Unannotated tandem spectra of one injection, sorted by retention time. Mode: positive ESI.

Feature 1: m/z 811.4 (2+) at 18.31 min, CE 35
[1223.6] 3
[1222.6] 10
[1221.5] 4
[1166.6] 7
[1165.5] 17
[1164.5] 10
[1067.5] 3
[1066.5] 6
[1065.5] 4
[995.5] 3
[794.0] 9
[793.3] 7
[788.6] 20
[737.5] 27
[736.7] 100
[728.1] 7
[722.9] 19
[680.9] 13
[680.1] 51
[666.4] 14
[665.8] 4
[308.0] 3

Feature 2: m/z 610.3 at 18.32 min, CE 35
[593.2] 3
[592.2] 4
[578.2] 34
[577.2] 10
[449.2] 100
[448.2] 86
[437.2] 12
[436.1] 13
[435.2] 3
[434.1] 3
[398.2] 100
[397.2] 74
[369.2] 8
[368.1] 10
[366.2] 12
[365.2] 14
[237.2] 3
[236.3] 8
[224.2] 3
[196.2] 5
[195.1] 21
[174.1] 4

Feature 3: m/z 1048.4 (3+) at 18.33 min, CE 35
[1436.4] 17
[1379.0] 14
[1343.1] 10
[1033.7] 38
[1028.3] 28
[1027.5] 100
[1023.9] 56
[1022.3] 23
[1021.7] 20
[1018.5] 24
[1017.9] 29
[1015.8] 21
[1014.8] 34
[1008.8] 15
[1002.5] 11
[994.8] 25
[992.5] 17
[986.6] 10
[985.2] 14
[967.0] 11
[961.7] 12
[938.7] 12

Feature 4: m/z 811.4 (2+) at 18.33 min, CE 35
[1222.5] 9
[1221.5] 3
[1166.6] 5
[1165.6] 15
[1164.7] 9
[1066.5] 5
[1065.4] 4
[995.5] 4
[994.6] 3
[793.7] 8
[789.1] 9
[788.3] 17
[738.0] 3
[737.0] 100
[736.4] 25
[727.9] 8
[723.4] 6
[722.8] 11
[681.0] 11
[680.3] 60
[667.0] 4
[666.3] 14

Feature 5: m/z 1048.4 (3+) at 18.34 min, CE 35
[1490.7] 24
[1459.0] 19
[1435.6] 18
[1427.7] 17
[1343.4] 11
[1033.4] 24
[1030.9] 15
[1027.4] 100
[1023.9] 24
[1023.0] 14
[1021.4] 56
[1017.9] 27
[1015.5] 28
[1014.1] 25
[1011.8] 24
[1002.6] 12
[994.0] 19
[992.2] 27
[988.2] 14
[982.4] 17
[972.9] 17
[969.1] 14

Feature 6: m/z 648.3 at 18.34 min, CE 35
[635.0] 37
[631.5] 100
[630.1] 65
[625.8] 56
[612.2] 45
[598.4] 52
[590.7] 18
[588.4] 82
[584.1] 17
[581.9] 59
[567.8] 60
[559.8] 33
[532.4] 23
[516.2] 18
[486.5] 20
[466.7] 33
[450.6] 27
[423.1] 20
[395.4] 19
[322.8] 20
[226.9] 46
[191.1] 51

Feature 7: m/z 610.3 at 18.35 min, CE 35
[593.2] 3
[592.2] 5
[578.4] 35
[577.2] 8
[449.2] 100
[448.2] 62
[437.1] 10
[436.2] 8
[398.2] 91
[397.3] 66
[380.4] 3
[369.3] 9
[368.1] 10
[366.3] 13
[365.2] 11
[349.4] 3
[237.3] 4
[236.3] 10
[224.2] 3
[196.2] 5
[195.2] 16
[192.2] 2

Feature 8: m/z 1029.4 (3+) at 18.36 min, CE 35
[1495.8] 7
[1462.9] 14
[1432.3] 7
[1431.1] 8
[1408.4] 7
[1407.7] 11
[1379.1] 7
[1350.6] 10
[1015.2] 7
[1014.6] 19
[1008.8] 100
[1005.3] 6
[1003.2] 14
[1002.4] 19
[999.5] 11
[993.2] 9
[982.1] 9
[975.8] 25
[974.2] 6
[973.3] 7
[956.0] 10
[954.1] 9

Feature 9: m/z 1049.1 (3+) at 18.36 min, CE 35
[1491.3] 13
[1488.7] 9
[1454.5] 8
[1436.3] 14
[1379.2] 9
[1378.3] 11
[1033.8] 37
[1029.5] 10
[1027.6] 100
[1024.9] 16
[1024.0] 17
[1022.2] 18
[1021.5] 23
[1018.1] 38
[1015.7] 12
[1014.7] 31
[1012.8] 8
[1011.6] 8
[995.0] 15
[994.3] 20
[963.8] 8
[958.0] 9

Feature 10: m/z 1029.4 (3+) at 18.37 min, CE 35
[1462.3] 27
[1459.8] 10
[1453.5] 14
[1407.4] 11
[1378.2] 10
[1350.0] 12
[1349.4] 11
[1306.4] 8
[1014.8] 9
[1014.2] 23
[1011.0] 11
[1008.4] 100
[1007.7] 11
[1002.2] 45
[998.9] 19
[996.9] 15
[992.4] 9
[975.2] 27
[969.3] 20
[966.7] 12
[954.1] 15
[946.0] 12

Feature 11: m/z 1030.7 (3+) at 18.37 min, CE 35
[1463.8] 21
[1462.9] 20
[1454.6] 10
[1432.3] 13
[1429.3] 10
[1408.2] 18
[1351.2] 18
[1350.3] 15
[1015.2] 27
[1009.3] 100
[1008.5] 24
[1003.3] 33
[1001.2] 11
[999.5] 24
[976.1] 45
[973.7] 11
[970.3] 27
[969.4] 10
[958.3] 13
[954.6] 17
[953.5] 10
[952.6] 11

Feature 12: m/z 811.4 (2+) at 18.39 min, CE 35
[1223.5] 3
[1222.5] 9
[1221.5] 5
[1166.6] 5
[1165.6] 20
[1164.6] 12
[1066.5] 6
[1065.5] 5
[995.5] 3
[801.8] 4
[793.6] 11
[789.1] 8
[788.3] 16
[737.5] 29
[736.7] 100
[728.6] 3
[727.7] 4
[723.2] 13
[722.5] 5
[681.0] 12
[680.2] 50
[666.2] 16

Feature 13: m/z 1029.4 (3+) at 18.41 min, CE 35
[1463.1] 26
[1460.5] 10
[1431.7] 18
[1407.9] 22
[1350.6] 15
[1349.8] 12
[1014.8] 34
[1012.1] 15
[1008.6] 100
[1006.3] 13
[1002.8] 51
[1000.7] 9
[999.7] 14
[997.1] 11
[996.4] 10
[976.2] 10
[975.5] 30
[973.5] 8
[970.0] 10
[969.1] 13
[966.8] 12
[946.0] 12

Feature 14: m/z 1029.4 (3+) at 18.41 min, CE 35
[1495.3] 8
[1461.9] 15
[1459.9] 8
[1431.6] 8
[1427.8] 8
[1418.7] 8
[1407.5] 7
[1378.4] 7
[1350.0] 10
[1014.3] 22
[1010.6] 7
[1009.3] 8
[1008.2] 100
[1002.2] 38
[998.9] 10
[996.5] 9
[995.7] 12
[975.1] 38
[973.0] 12
[969.2] 7
[967.5] 11
[953.9] 11

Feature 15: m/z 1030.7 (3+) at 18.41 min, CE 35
[1463.3] 22
[1460.9] 14
[1432.3] 15
[1408.4] 21
[1350.7] 27
[1015.1] 44
[1013.0] 12
[1012.0] 15
[1009.6] 36
[1008.9] 100
[1006.4] 13
[1003.1] 60
[1000.4] 14
[997.6] 12
[997.0] 12
[993.9] 17
[982.4] 14
[976.0] 63
[969.7] 14
[954.7] 12
[952.6] 30
[947.1] 16

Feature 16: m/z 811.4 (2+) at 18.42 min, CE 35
[1223.5] 3
[1222.4] 9
[1221.4] 3
[1166.5] 5
[1165.6] 14
[1164.6] 8
[1066.5] 6
[1065.5] 4
[994.4] 3
[801.9] 3
[793.6] 8
[788.5] 21
[737.5] 28
[736.8] 100
[728.0] 4
[723.5] 4
[722.8] 11
[681.3] 3
[680.4] 60
[667.0] 5
[666.3] 12
[308.3] 3

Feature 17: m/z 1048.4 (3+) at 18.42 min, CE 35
[1491.1] 28
[1488.7] 18
[1436.3] 17
[1292.9] 18
[1033.6] 68
[1031.2] 22
[1029.8] 19
[1027.4] 100
[1023.7] 95
[1021.4] 51
[1017.8] 60
[1015.5] 39
[1014.6] 52
[1011.9] 28
[1008.1] 17
[1000.9] 21
[994.5] 32
[993.7] 17
[988.6] 21
[982.6] 19
[975.4] 26
[968.9] 20

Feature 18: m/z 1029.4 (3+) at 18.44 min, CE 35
[1462.7] 31
[1407.7] 13
[1350.5] 11
[1014.8] 63
[1012.8] 11
[1012.0] 15
[1008.6] 100
[1006.1] 16
[1003.6] 15
[1002.8] 51
[1002.2] 23
[999.3] 26
[996.7] 31
[981.8] 15
[975.8] 45
[975.1] 18
[973.0] 17
[970.0] 14
[969.3] 12
[966.8] 17
[963.6] 12
[952.1] 17

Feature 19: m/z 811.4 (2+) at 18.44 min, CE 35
[1223.5] 5
[1222.6] 11
[1221.4] 5
[1166.6] 10
[1165.5] 26
[1164.6] 9
[1066.5] 8
[1065.5] 5
[994.6] 3
[802.1] 3
[793.5] 12
[789.4] 3
[788.5] 25
[737.4] 46
[736.7] 100
[727.9] 4
[722.9] 21
[680.9] 17
[680.2] 67
[666.9] 7
[666.1] 16
[308.1] 4

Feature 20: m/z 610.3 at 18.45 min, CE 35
[593.2] 4
[592.2] 5
[578.3] 29
[577.4] 16
[449.2] 100
[448.2] 83
[437.2] 13
[436.2] 12
[435.4] 3
[434.3] 3
[398.2] 90
[397.2] 73
[369.2] 8
[368.3] 8
[366.2] 14
[365.2] 10
[337.4] 3
[237.1] 4
[236.2] 9
[224.3] 2
[196.2] 6
[195.1] 17

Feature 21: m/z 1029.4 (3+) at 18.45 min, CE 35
[1467.1] 15
[1462.2] 36
[1459.8] 25
[1407.1] 17
[1349.7] 31
[1334.5] 10
[1014.7] 24
[1014.0] 23
[1011.7] 14
[1010.4] 10
[1008.2] 100
[1004.6] 11
[1002.5] 56
[1001.9] 20
[999.0] 13
[975.2] 26
[973.9] 24
[972.6] 24
[969.0] 20
[966.4] 10
[951.7] 13
[944.7] 11

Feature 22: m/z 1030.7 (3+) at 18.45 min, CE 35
[1464.0] 9
[1463.3] 28
[1455.1] 11
[1432.8] 13
[1431.9] 11
[1408.8] 17
[1350.8] 26
[1015.3] 38
[1012.7] 10
[1009.3] 100
[1008.6] 11
[1003.5] 37
[1002.8] 21
[999.9] 17
[997.2] 17
[993.5] 11
[982.9] 10
[976.5] 13
[975.8] 28
[973.7] 17
[970.1] 11
[954.8] 14

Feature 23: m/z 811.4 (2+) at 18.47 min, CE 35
[1223.5] 3
[1222.5] 10
[1221.4] 3
[1166.5] 8
[1165.5] 16
[1164.5] 8
[1066.4] 6
[1065.4] 4
[995.4] 4
[793.6] 11
[788.9] 5
[788.3] 19
[737.4] 26
[736.7] 100
[728.4] 4
[727.7] 3
[723.0] 14
[681.0] 14
[680.2] 47
[666.6] 13
[665.9] 7
[308.1] 3

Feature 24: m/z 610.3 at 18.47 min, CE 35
[593.2] 4
[592.2] 8
[578.3] 31
[577.6] 7
[449.2] 95
[448.2] 47
[437.2] 11
[436.3] 6
[435.3] 5
[413.9] 3
[398.2] 100
[397.2] 52
[369.3] 8
[368.2] 6
[366.3] 11
[365.2] 8
[337.2] 3
[326.1] 3
[237.2] 4
[236.2] 6
[196.1] 4
[195.2] 16

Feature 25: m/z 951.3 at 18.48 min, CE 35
[874.3] 100
[775.2] 31
[685.3] 20
[518.2] 21

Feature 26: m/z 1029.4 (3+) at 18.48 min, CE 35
[1462.8] 32
[1459.7] 12
[1431.9] 19
[1407.5] 24
[1350.1] 27
[1014.9] 51
[1012.4] 15
[1008.9] 100
[1008.3] 72
[1006.2] 23
[1002.7] 34
[999.2] 28
[996.3] 26
[982.2] 16
[975.6] 69
[973.1] 17
[970.2] 13
[969.2] 24
[967.2] 15
[954.2] 16
[946.9] 16
[938.9] 21

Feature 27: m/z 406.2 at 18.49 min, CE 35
[388.1] 13
[313.0] 3
[277.1] 6
[259.1] 100

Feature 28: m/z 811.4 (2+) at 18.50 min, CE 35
[1222.6] 14
[1221.7] 5
[1166.5] 8
[1165.5] 24
[1164.4] 8
[1066.4] 10
[1065.5] 4
[994.5] 3
[794.0] 7
[793.3] 7
[789.0] 7
[788.4] 17
[737.5] 36
[736.8] 100
[728.0] 7
[723.6] 5
[722.9] 11
[714.1] 3
[680.9] 22
[680.2] 53
[666.9] 6
[666.2] 19

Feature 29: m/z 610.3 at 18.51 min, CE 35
[593.3] 4
[592.1] 11
[578.2] 35
[577.2] 11
[449.2] 100
[448.2] 86
[437.2] 13
[436.2] 12
[435.3] 3
[398.2] 95
[397.2] 73
[369.2] 11
[368.2] 8
[366.2] 11
[365.2] 10
[237.2] 4
[236.3] 9
[224.2] 3
[196.2] 6
[195.1] 19
[192.2] 3
[174.2] 4

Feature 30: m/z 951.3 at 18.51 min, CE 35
[903.4] 44
[876.2] 100
[819.4] 64
[310.2] 42

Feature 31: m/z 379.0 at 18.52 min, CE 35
[311.0] 100
[310.0] 43

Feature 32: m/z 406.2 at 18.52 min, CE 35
[388.1] 13
[313.0] 3
[277.0] 7
[259.1] 100

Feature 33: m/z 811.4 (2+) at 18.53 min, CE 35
[1223.6] 3
[1222.6] 8
[1221.6] 3
[1166.5] 7
[1165.5] 17
[1164.5] 8
[1067.6] 2
[1066.4] 6
[1065.4] 4
[995.5] 3
[794.1] 6
[793.3] 5
[788.5] 20
[737.5] 30
[736.7] 100
[728.4] 4
[727.7] 5
[723.1] 14
[681.0] 15
[680.1] 46
[666.3] 16
[538.3] 3

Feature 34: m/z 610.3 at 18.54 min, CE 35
[593.2] 3
[592.1] 10
[578.3] 27
[577.4] 8
[449.2] 100
[448.2] 52
[437.1] 13
[436.2] 7
[435.5] 4
[398.3] 93
[397.2] 47
[369.3] 9
[368.1] 6
[366.2] 16
[365.1] 6
[326.3] 5
[237.2] 5
[236.2] 7
[196.3] 3
[195.1] 13
[192.2] 3
[174.1] 4

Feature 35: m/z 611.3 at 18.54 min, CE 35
[593.3] 14
[579.3] 40
[578.4] 8
[450.2] 100
[449.2] 69
[448.4] 31
[438.2] 13
[437.4] 10
[436.5] 6
[399.2] 89
[398.2] 66
[397.2] 41
[370.2] 10
[369.2] 7
[368.2] 6
[367.2] 12
[366.2] 12
[365.2] 8
[237.2] 4
[236.2] 6
[196.1] 9
[195.1] 14

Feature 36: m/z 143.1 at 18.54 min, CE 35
[131.4] 2
[125.2] 100
[122.4] 6
[115.2] 3
[102.2] 5
[97.3] 3

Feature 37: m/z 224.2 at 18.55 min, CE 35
[215.1] 2
[209.2] 4
[208.2] 11
[207.1] 100
[201.9] 7
[200.9] 17
[194.8] 2
[193.2] 3
[188.3] 11
[183.1] 38
[178.3] 8
[168.0] 4
[165.1] 10
[158.2] 3
[154.4] 5
[153.3] 3
[101.3] 4
[99.4] 4
[96.7] 3

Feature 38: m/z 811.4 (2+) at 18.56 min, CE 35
[1223.7] 2
[1222.5] 5
[1221.6] 3
[1166.6] 3
[1165.6] 17
[1164.5] 6
[1066.5] 6
[1065.5] 4
[995.5] 3
[794.5] 5
[793.6] 6
[788.5] 17
[780.3] 2
[738.0] 3
[736.9] 100
[727.8] 3
[723.5] 5
[722.8] 10
[680.9] 10
[680.2] 42
[667.0] 3
[666.2] 9

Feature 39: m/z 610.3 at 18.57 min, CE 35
[593.3] 4
[592.2] 8
[578.3] 39
[577.3] 7
[449.2] 100
[448.2] 75
[437.2] 9
[436.3] 12
[435.3] 5
[398.2] 96
[397.2] 69
[369.2] 12
[368.2] 10
[366.2] 13
[365.2] 9
[337.1] 2
[326.2] 6
[237.3] 4
[236.2] 10
[196.1] 7
[195.1] 15
[174.1] 3

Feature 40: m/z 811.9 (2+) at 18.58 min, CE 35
[1223.5] 8
[1222.5] 3
[1167.5] 3
[1166.5] 20
[1165.5] 11
[1164.5] 7
[1067.5] 8
[1066.5] 7
[996.5] 5
[794.1] 13
[789.5] 8
[788.8] 20
[737.6] 100
[736.8] 45
[728.6] 9
[724.1] 4
[723.3] 14
[680.9] 46
[680.2] 21
[672.2] 3
[667.1] 13
[666.1] 8

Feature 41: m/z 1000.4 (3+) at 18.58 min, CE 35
[1419.6] 15
[1418.8] 15
[1410.2] 38
[1297.9] 12
[989.0] 14
[985.9] 100
[985.3] 27
[983.0] 17
[982.0] 13
[979.7] 91
[977.3] 16
[975.9] 21
[973.6] 60
[970.9] 12
[970.0] 41
[967.9] 31
[966.5] 28
[964.1] 39
[960.7] 37
[940.3] 23
[934.7] 11
[921.3] 12

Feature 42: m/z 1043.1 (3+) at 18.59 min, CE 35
[1445.7] 18
[1376.4] 17
[1370.7] 29
[1028.6] 53
[1028.0] 24
[1022.6] 26
[1020.1] 19
[1018.6] 100
[1012.8] 45
[1012.2] 18
[1009.2] 74
[1007.0] 19
[1003.7] 24
[996.2] 21
[993.6] 29
[989.3] 45
[987.0] 29
[983.5] 30
[968.3] 16
[958.4] 20
[952.4] 28
[941.4] 18

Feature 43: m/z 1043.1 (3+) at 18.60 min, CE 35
[1482.4] 25
[1439.4] 24
[1427.3] 32
[1285.0] 25
[1028.2] 100
[1025.7] 31
[1022.0] 53
[1019.1] 21
[1018.2] 85
[1014.1] 36
[1012.8] 38
[1012.1] 74
[1009.0] 33
[1003.3] 34
[999.8] 24
[995.3] 23
[989.1] 47
[987.4] 26
[986.4] 21
[970.0] 25
[957.9] 43
[952.2] 23

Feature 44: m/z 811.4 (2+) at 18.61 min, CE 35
[1223.6] 3
[1222.5] 7
[1221.6] 5
[1166.5] 5
[1165.6] 20
[1164.6] 6
[1066.5] 6
[1065.5] 4
[995.5] 4
[793.7] 8
[788.5] 23
[737.9] 5
[737.0] 100
[736.3] 14
[728.1] 9
[723.4] 5
[722.7] 13
[680.9] 18
[680.2] 45
[666.5] 11
[665.8] 4
[308.2] 3

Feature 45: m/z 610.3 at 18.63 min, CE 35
[593.3] 3
[592.2] 6
[578.3] 45
[577.2] 7
[449.2] 86
[448.3] 82
[437.2] 13
[436.2] 9
[398.2] 100
[397.2] 65
[381.4] 2
[380.2] 2
[369.3] 6
[368.4] 9
[366.3] 12
[365.2] 7
[349.3] 2
[237.1] 2
[236.1] 8
[196.1] 5
[195.1] 17
[174.2] 3

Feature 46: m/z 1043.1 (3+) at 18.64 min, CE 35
[1483.0] 40
[1474.8] 24
[1465.3] 23
[1452.6] 23
[1427.9] 25
[1028.6] 69
[1024.4] 37
[1023.1] 25
[1022.4] 36
[1018.8] 48
[1018.1] 100
[1012.3] 75
[1009.5] 32
[1008.8] 38
[1006.7] 36
[1005.0] 28
[995.6] 31
[989.1] 82
[983.3] 37
[964.4] 36
[958.6] 24
[957.9] 29

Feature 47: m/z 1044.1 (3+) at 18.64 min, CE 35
[1484.3] 14
[1483.5] 26
[1480.9] 17
[1475.0] 15
[1452.7] 20
[1446.0] 15
[1428.6] 29
[1399.8] 18
[1028.9] 35
[1022.9] 33
[1018.7] 100
[1013.7] 16
[1012.9] 39
[1009.6] 37
[1007.3] 17
[1003.8] 25
[989.5] 45
[987.3] 24
[983.6] 28
[977.8] 13
[964.2] 13
[947.6] 14

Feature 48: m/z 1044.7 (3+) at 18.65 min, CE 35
[1484.1] 37
[1429.4] 44
[1372.1] 24
[1029.8] 23
[1029.0] 92
[1026.3] 29
[1023.6] 26
[1022.8] 22
[1019.8] 33
[1019.0] 100
[1013.6] 27
[1012.9] 33
[1009.9] 50
[1007.5] 30
[1004.0] 25
[990.2] 32
[989.5] 46
[987.5] 25
[977.9] 21
[964.7] 32
[958.9] 22
[935.9] 22

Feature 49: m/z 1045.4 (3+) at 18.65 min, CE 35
[1484.8] 14
[1482.6] 18
[1454.0] 13
[1430.1] 31
[1372.8] 29
[1029.7] 86
[1027.0] 16
[1023.8] 18
[1019.8] 100
[1013.8] 45
[1010.6] 45
[1009.7] 19
[1007.4] 13
[1004.9] 26
[998.5] 13
[996.7] 18
[990.6] 56
[984.5] 13
[978.6] 14
[969.8] 16
[965.5] 15
[962.6] 15

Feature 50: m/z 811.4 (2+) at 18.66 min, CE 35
[1222.6] 7
[1221.6] 5
[1166.6] 6
[1165.5] 17
[1164.5] 12
[1066.5] 6
[1065.5] 5
[995.5] 3
[794.1] 8
[793.3] 5
[789.1] 5
[788.4] 13
[787.7] 3
[737.4] 22
[736.7] 100
[727.6] 4
[723.4] 4
[722.7] 12
[680.9] 15
[680.1] 51
[667.0] 4
[666.2] 12

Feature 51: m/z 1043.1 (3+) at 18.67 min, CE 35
[1483.7] 71
[1452.4] 25
[1428.6] 26
[1371.1] 30
[1029.0] 67
[1028.3] 66
[1025.7] 41
[1024.7] 27
[1022.8] 63
[1018.5] 100
[1012.7] 88
[1009.3] 79
[1003.4] 63
[996.0] 31
[990.0] 40
[989.2] 67
[986.6] 29
[983.5] 39
[970.4] 35
[964.9] 26
[964.0] 44
[958.3] 32

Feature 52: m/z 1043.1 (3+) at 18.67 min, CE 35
[1515.7] 18
[1483.0] 52
[1451.3] 22
[1445.1] 22
[1437.8] 20
[1427.4] 21
[1399.1] 20
[1370.2] 37
[1028.2] 100
[1025.5] 29
[1024.3] 21
[1018.1] 87
[1014.4] 18
[1012.5] 60
[1010.7] 18
[1009.1] 31
[1006.2] 32
[1003.1] 39
[989.1] 50
[986.5] 21
[982.9] 49
[963.5] 20

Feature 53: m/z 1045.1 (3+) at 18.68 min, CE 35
[1484.7] 38
[1453.4] 16
[1429.3] 29
[1372.1] 19
[1030.0] 45
[1029.3] 52
[1026.8] 18
[1025.0] 17
[1023.8] 31
[1023.0] 16
[1019.5] 100
[1014.9] 20
[1013.6] 81
[1010.3] 53
[1004.2] 20
[996.5] 17
[990.2] 36
[987.8] 24
[984.6] 20
[982.2] 18
[981.1] 19
[965.1] 18

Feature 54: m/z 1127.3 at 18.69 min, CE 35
[1109.8] 11
[1108.9] 18
[1098.6] 10
[1086.0] 38
[1069.7] 35
[1068.7] 100
[1067.6] 29
[1040.4] 15
[1025.9] 8
[858.2] 21
[469.1] 4
[462.2] 9

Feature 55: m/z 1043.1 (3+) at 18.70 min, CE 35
[1482.8] 43
[1473.9] 21
[1455.0] 17
[1452.1] 25
[1428.4] 17
[1370.5] 30
[1028.4] 63
[1025.5] 17
[1022.5] 44
[1019.8] 18
[1018.3] 100
[1012.4] 45
[1009.0] 26
[1006.6] 18
[1006.0] 19
[1003.4] 28
[995.1] 23
[989.0] 92
[986.8] 26
[968.5] 18
[961.8] 22
[951.0] 20

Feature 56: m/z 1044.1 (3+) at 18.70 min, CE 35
[1483.8] 54
[1428.7] 49
[1412.0] 22
[1399.4] 32
[1371.5] 28
[1370.7] 26
[1293.5] 23
[1028.7] 100
[1026.3] 23
[1019.0] 85
[1018.1] 26
[1012.9] 63
[1009.5] 41
[1006.8] 30
[1005.8] 25
[1003.9] 36
[989.5] 63
[987.7] 34
[986.9] 29
[984.5] 36
[983.4] 55
[978.2] 33

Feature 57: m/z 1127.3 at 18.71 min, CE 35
[1109.6] 12
[1108.7] 32
[1106.1] 8
[1104.8] 9
[1103.1] 17
[1098.7] 10
[1096.4] 3
[1069.6] 16
[1068.8] 100
[1068.1] 66
[1064.9] 5
[997.6] 5
[996.6] 6
[984.4] 5
[965.5] 3
[930.3] 4
[915.1] 3
[822.5] 4
[788.3] 5

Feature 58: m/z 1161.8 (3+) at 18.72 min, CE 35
[1138.7] 100
[1118.5] 14
[1019.4] 39
[999.2] 20
[878.2] 19

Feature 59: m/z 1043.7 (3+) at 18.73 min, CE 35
[1492.8] 19
[1483.7] 55
[1480.5] 22
[1474.6] 24
[1452.2] 22
[1428.4] 46
[1371.1] 25
[1028.3] 100
[1026.1] 21
[1025.3] 26
[1022.8] 36
[1019.0] 55
[1018.4] 63
[1013.5] 27
[1012.7] 58
[1009.0] 36
[1006.3] 19
[1000.3] 27
[995.4] 26
[989.2] 54
[983.3] 28
[964.3] 52

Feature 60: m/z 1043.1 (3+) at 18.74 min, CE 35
[1482.8] 41
[1471.8] 32
[1451.7] 27
[1444.9] 27
[1428.1] 26
[1370.2] 67
[1293.0] 26
[1028.1] 100
[1025.7] 26
[1022.5] 25
[1018.1] 88
[1012.6] 54
[1009.0] 36
[1003.3] 24
[1000.2] 24
[995.1] 28
[989.0] 39
[986.6] 46
[983.0] 37
[963.8] 23
[958.4] 30
[940.8] 25

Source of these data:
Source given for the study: Spinacia oleracea
Acquired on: LTQ-FT (Thermo Fisher Scientific)
This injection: cultivar: Nihon; tissue: leaf; organism: Spinacia oleracea
Data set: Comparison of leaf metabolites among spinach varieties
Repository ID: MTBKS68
